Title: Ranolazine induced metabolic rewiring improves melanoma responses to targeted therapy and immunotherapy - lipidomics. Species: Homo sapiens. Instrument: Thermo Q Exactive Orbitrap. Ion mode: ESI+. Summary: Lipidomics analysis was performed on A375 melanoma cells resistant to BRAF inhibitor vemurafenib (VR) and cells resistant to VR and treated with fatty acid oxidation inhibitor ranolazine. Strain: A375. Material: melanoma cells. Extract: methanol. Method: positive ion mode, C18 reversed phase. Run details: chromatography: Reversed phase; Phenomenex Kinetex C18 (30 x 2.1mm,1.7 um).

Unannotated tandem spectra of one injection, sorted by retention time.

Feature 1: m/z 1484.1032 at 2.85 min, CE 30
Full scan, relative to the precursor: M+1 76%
(125.0000, 66), (133.8857, 24), (184.0736, 999), (361.1233, 25), (483.9996, 26), (521.1301, 24), (626.8729, 29), (918.9984, 27)

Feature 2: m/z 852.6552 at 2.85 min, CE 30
(59.9583, 45), (86.0973, 67), (92.1022, 251), (95.8959, 46), (138.8347, 50), (184.0737, 999), (319.3867, 62), (331.3183, 64)

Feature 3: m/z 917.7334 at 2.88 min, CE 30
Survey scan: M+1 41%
(65.9291, 39), (92.1022, 191), (184.0735, 999), (280.0655, 56), (348.7237, 49), (418.7376, 58), (741.6335, 55), (886.3962, 50)

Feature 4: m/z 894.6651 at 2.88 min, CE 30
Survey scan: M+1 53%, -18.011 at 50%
(67.9825, 42), (70.9435, 48), (75.9102, 40), (83.9596, 44), (86.0969, 82), (132.9600, 51), (184.0734, 999), (209.9270, 49), (278.0735, 52), (492.7198, 46)

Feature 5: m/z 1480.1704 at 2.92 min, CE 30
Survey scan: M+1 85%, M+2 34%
(125.0000, 51), (164.0999, 20), (184.0735, 999), (185.0777, 29), (237.1389, 22), (495.7933, 22), (591.8405, 21), (613.4437, 21), (1093.2798, 21)

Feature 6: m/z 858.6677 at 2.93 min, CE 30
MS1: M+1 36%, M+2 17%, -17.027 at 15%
(86.0971, 71), (159.2613, 52), (184.0734, 999), (517.2600, 57)

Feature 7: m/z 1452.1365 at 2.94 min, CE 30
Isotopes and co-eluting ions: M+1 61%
(101.1398, 170), (136.8187, 188), (138.9853, 153), (184.0733, 999), (258.2857, 177), (434.3757, 201), (448.1347, 170), (837.5282, 182)

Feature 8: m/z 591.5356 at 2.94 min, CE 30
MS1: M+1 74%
(57.0708, 999), (81.0701, 834), (142.0791, 574), (488.4316, 782)

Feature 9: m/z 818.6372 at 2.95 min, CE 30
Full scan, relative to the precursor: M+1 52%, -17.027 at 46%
(86.0971, 64), (125.0002, 21), (184.0735, 999)

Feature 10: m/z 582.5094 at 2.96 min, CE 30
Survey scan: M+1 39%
(92.1036, 999), (97.9391, 199), (118.0347, 230), (159.9707, 222), (222.8278, 222), (224.0396, 222)

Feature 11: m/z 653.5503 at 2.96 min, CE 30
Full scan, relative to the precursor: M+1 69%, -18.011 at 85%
(53.9090, 791), (62.9395, 685), (82.0929, 729), (188.9030, 969), (359.0288, 999), (578.3945, 964)

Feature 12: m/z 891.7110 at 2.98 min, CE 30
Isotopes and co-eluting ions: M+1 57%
(85.9341, 35), (86.0971, 82), (140.9741, 40), (184.0733, 999), (541.4054, 53), (748.6645, 47), (882.7943, 44)

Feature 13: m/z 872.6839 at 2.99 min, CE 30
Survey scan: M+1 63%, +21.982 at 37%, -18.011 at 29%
(86.0972, 78), (91.9042, 20), (125.0007, 34), (175.9014, 27), (184.0736, 999), (187.8827, 25), (462.6865, 29), (687.6254, 34), (791.2991, 28)

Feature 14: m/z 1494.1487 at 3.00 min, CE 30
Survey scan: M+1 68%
(184.0733, 999), (257.2227, 41), (1174.9989, 49), (1320.0433, 54), (1465.9822, 46)

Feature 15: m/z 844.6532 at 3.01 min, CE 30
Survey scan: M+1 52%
(86.0971, 46), (92.1036, 35), (125.0003, 25), (184.0735, 999)

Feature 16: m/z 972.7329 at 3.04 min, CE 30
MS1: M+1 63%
(92.1029, 105), (96.9744, 40), (118.9998, 31), (252.2683, 72), (262.2533, 133), (264.2686, 999), (282.2787, 128), (307.0526, 37), (575.7006, 48), (589.6486, 42), (595.2899, 50), (630.6192, 57), (674.4168, 43), (947.4413, 40)

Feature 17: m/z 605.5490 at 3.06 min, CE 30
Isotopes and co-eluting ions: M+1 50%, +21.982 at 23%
(57.0708, 664), (59.0614, 440), (69.0708, 630), (71.0863, 883), (81.0704, 707), (83.0862, 327), (85.1019, 557), (92.1022, 315), (95.0860, 999), (97.1015, 473), (109.1015, 423), (279.7567, 300), (283.0532, 306), (420.8920, 261), (495.8424, 285), (521.6520, 293), (605.5455, 867)

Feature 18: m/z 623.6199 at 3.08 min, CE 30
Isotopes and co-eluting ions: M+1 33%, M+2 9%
(59.0613, 999), (92.1021, 65), (505.8010, 24)

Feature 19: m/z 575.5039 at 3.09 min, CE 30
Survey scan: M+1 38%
(59.0613, 999), (69.0707, 430), (71.0863, 321), (83.0865, 577), (95.0861, 436), (97.1018, 355), (413.3061, 414), (575.5009, 413)

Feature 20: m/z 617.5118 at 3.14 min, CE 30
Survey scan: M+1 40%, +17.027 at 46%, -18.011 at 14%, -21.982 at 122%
(52.9455, 360), (59.0613, 450), (66.0573, 393), (617.5107, 999)

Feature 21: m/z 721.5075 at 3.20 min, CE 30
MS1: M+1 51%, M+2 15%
(59.0613, 999), (86.0970, 37), (88.1128, 30), (92.1012, 79), (119.0938, 29), (159.0934, 29), (184.0736, 632), (185.0765, 95), (207.1273, 32), (312.7374, 29), (385.0871, 30), (500.0597, 35), (508.2926, 31)

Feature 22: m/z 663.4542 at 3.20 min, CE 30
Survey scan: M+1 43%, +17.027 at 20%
(55.0297, 43), (57.0709, 116), (59.0612, 48), (67.0551, 36), (71.0865, 31), (81.0707, 23), (85.1018, 35), (92.1046, 61), (95.0860, 46), (119.0859, 34), (269.2256, 34), (327.0782, 49), (341.3051, 66), (342.3086, 94), (383.1401, 180), (439.2037, 445), (478.7446, 21), (495.2664, 999), (495.3267, 21), (495.3394, 38), (551.3287, 400), (565.0242, 22), (607.3922, 100)

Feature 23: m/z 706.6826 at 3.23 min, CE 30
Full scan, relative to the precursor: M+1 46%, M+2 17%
(59.0613, 999), (92.1039, 145), (144.9379, 49), (153.9328, 49), (184.0735, 573), (272.7642, 57), (571.9587, 47)

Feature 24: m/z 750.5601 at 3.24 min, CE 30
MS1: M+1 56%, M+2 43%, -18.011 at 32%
(88.1128, 999), (184.0739, 114), (185.0771, 44)

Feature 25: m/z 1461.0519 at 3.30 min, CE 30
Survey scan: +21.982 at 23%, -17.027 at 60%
(183.9870, 534), (587.8715, 665), (589.5199, 907), (603.5328, 999), (983.1539, 756), (1415.1959, 714)

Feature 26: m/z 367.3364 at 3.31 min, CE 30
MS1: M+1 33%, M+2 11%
(57.0708, 258), (69.0709, 281), (71.0865, 271), (81.0706, 647), (83.0863, 258), (92.1011, 444), (95.0861, 380), (97.1018, 180), (105.0706, 221), (107.0862, 173), (109.1014, 213), (123.1175, 199), (131.0861, 244), (133.1016, 298), (145.1014, 514), (147.1172, 299), (159.1170, 486), (173.1330, 176), (199.1484, 169), (233.0189, 179), (367.3351, 999)

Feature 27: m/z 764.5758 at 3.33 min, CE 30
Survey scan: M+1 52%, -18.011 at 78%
(68.0755, 33), (92.1023, 45), (102.1283, 999), (106.1239, 32), (153.1870, 31), (184.0737, 184), (185.0779, 40), (316.7664, 40), (464.2428, 41), (465.2366, 37), (628.6946, 39)

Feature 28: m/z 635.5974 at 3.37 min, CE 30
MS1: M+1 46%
(57.0708, 904), (59.0613, 723), (63.9042, 297), (69.0708, 387), (71.0865, 999), (81.0703, 340), (83.0861, 513), (85.1019, 725), (88.1127, 372), (89.9610, 302), (92.1011, 923), (95.0863, 686), (97.1019, 619), (109.1016, 416), (200.9994, 312), (213.7989, 316), (246.7628, 371), (310.7226, 350), (552.1575, 361), (635.5932, 574)

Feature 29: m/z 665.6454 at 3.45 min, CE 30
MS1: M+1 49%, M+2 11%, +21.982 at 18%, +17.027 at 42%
(70.1040, 433), (71.0863, 687), (76.1015, 636), (92.1012, 744), (95.0865, 504), (97.1018, 566), (149.9060, 593), (313.2736, 999), (354.3096, 556)

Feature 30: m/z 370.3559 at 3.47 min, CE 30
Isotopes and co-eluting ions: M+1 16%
(54.0304, 481), (65.0511, 624), (87.9691, 625), (88.1128, 999), (92.1040, 950), (103.9767, 639), (134.8992, 575), (135.1166, 683)

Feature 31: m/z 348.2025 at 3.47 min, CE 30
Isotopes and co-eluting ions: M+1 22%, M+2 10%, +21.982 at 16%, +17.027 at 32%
(59.0105, 371), (75.0074, 382), (90.9674, 402), (92.1045, 508), (96.8884, 441), (169.0856, 999), (215.8344, 427)

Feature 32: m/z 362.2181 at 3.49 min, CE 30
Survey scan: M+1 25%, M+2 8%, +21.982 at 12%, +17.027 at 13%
(95.0871, 721), (98.1223, 566), (114.9118, 587), (115.0507, 555), (115.0975, 532), (140.0115, 641), (185.1342, 555), (246.8100, 697), (282.9914, 999)

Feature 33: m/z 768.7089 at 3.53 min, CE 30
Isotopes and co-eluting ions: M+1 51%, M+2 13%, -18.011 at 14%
(67.0551, 263), (71.0864, 440), (81.0708, 420), (92.1000, 999), (92.1063, 539), (95.0860, 478), (173.1396, 284), (184.0732, 595), (199.1620, 363), (223.1846, 334), (453.6746, 360), (523.4810, 445), (744.7015, 344)

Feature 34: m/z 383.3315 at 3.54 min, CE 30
(81.0705, 285), (82.9398, 89), (95.0865, 110), (123.0808, 124), (248.0761, 107), (254.9045, 121), (316.8365, 102), (376.1405, 103), (383.3304, 999)

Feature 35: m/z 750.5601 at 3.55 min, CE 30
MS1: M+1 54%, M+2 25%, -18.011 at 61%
(82.9973, 33), (88.1128, 999), (92.1005, 58), (109.1456, 40), (155.0883, 34), (184.0747, 56), (387.2889, 42), (489.6841, 36)

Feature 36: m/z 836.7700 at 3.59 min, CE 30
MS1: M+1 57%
(71.0864, 534), (83.0863, 478), (92.1024, 682), (95.0862, 675), (109.1015, 679), (184.0737, 820), (234.7836, 382), (320.3553, 446), (342.9416, 351), (411.2435, 395), (549.4870, 594), (563.5052, 999)

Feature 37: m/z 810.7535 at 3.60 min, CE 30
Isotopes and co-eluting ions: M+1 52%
(81.0704, 296), (184.0738, 999), (215.9923, 322), (258.0534, 260), (270.2610, 252), (537.4849, 712)

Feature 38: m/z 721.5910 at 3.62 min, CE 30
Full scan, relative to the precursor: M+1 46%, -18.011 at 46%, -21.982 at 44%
(59.0612, 451), (88.1131, 333), (92.1039, 886), (95.0864, 358), (126.0891, 277), (184.0736, 999), (353.2466, 579), (370.3582, 340), (427.1304, 397), (721.5804, 414)

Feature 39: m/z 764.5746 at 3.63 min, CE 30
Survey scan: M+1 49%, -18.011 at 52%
(60.0816, 48), (67.9964, 40), (92.1004, 107), (92.1063, 94), (102.1283, 999), (109.1169, 42), (184.0736, 70), (185.0774, 39), (291.7528, 38), (294.1097, 47), (355.7123, 39)

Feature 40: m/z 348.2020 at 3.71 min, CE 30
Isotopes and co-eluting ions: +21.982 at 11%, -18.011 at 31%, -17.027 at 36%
(88.0869, 317), (169.0860, 999), (199.2383, 334), (233.2356, 357), (283.0247, 377), (321.8542, 368)

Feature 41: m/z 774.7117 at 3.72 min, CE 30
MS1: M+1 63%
(92.1053, 180), (95.0862, 169), (184.0732, 999), (293.7490, 180), (343.7042, 191), (369.3497, 223), (553.4525, 181)

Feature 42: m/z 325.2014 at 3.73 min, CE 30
(69.0707, 371), (95.9128, 371), (123.0806, 999), (137.0958, 506), (211.2514, 539), (288.3197, 510), (296.9308, 459)

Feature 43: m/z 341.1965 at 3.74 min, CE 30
(57.0706, 605), (60.0840, 440), (69.0709, 632), (71.0863, 598), (72.9211, 434), (77.9443, 522), (85.1018, 619), (92.1002, 586), (92.1052, 803), (109.1016, 999), (123.1172, 983), (173.0973, 608), (196.7836, 604)

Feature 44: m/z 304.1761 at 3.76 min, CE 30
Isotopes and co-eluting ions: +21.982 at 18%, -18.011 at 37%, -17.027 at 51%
(77.9212, 753), (81.0511, 722), (92.1028, 999), (139.1114, 696), (156.1921, 864), (239.8761, 736)

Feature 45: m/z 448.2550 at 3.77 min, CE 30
(63.0935, 301), (67.4408, 336), (84.6062, 394), (88.1127, 999), (92.1034, 507), (106.2222, 348), (189.4466, 411)

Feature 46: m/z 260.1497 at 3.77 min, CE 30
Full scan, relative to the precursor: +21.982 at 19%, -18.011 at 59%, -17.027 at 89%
(55.9441, 389), (71.9134, 413), (92.1006, 740), (92.1062, 999), (97.0835, 461), (227.2026, 440)

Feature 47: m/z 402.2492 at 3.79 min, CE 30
(51.3888, 176), (55.7124, 165), (85.7793, 186), (88.1128, 999), (109.2823, 204), (283.0237, 320)

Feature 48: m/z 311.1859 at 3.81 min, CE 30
(69.0708, 614), (83.0864, 668), (92.1030, 999), (97.0655, 429), (109.1018, 528), (111.0811, 409), (111.1175, 466)

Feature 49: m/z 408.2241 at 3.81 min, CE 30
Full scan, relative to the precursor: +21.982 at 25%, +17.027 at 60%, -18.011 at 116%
(57.8528, 863), (80.4112, 893), (95.0861, 826), (105.9284, 879), (183.4160, 999), (334.5155, 929)

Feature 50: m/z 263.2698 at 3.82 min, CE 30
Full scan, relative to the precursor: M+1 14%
(86.0972, 39), (92.1055, 26), (118.1231, 24), (132.1386, 999), (146.1540, 63)

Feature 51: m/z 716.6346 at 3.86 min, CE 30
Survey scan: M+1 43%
(97.8373, 674), (99.4454, 715), (184.0741, 858), (390.4565, 863), (704.8244, 999)
